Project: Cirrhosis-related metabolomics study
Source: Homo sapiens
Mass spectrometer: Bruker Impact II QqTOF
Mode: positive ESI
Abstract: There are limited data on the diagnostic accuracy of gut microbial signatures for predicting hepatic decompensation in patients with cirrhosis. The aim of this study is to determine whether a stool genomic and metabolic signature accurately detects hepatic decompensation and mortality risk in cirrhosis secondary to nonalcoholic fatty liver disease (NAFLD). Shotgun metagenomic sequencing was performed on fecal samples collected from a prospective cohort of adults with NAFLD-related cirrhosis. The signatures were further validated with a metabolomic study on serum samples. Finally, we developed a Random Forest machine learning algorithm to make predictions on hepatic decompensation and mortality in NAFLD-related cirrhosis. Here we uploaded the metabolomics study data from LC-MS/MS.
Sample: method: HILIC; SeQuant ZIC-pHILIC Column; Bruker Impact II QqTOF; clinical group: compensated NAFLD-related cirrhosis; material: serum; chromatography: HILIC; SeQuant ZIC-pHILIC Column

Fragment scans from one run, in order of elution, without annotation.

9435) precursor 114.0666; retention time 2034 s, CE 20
Product m/z	RelativeIntensity
70.066	47
114.067	100

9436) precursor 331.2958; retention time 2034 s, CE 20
Product m/z	RelativeIntensity
91.055	100
149.021	37

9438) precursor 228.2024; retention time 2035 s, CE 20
Product m/z	RelativeIntensity
81.071	56
95.087	100
109.102	64

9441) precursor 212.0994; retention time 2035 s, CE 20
Product m/z	RelativeIntensity
212.095	100

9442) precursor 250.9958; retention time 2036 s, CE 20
Product m/z	RelativeIntensity
196.965	68
223.976	100
241.989	85

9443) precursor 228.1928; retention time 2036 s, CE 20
Product m/z	RelativeIntensity
95.087	100
109.103	63
175.145	63

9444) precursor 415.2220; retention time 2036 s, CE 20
Product m/z	RelativeIntensity
119.086	100

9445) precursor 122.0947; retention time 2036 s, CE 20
Product m/z	RelativeIntensity
122.097	100

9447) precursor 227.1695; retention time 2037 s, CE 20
Product m/z	RelativeIntensity
81.070	52
95.087	100
109.102	52

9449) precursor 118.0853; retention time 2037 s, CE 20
Product m/z	RelativeIntensity
72.082	100

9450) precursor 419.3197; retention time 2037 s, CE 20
Product m/z	RelativeIntensity
171.137	100

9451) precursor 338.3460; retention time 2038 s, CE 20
Product m/z	RelativeIntensity
90.056	100
338.345	86
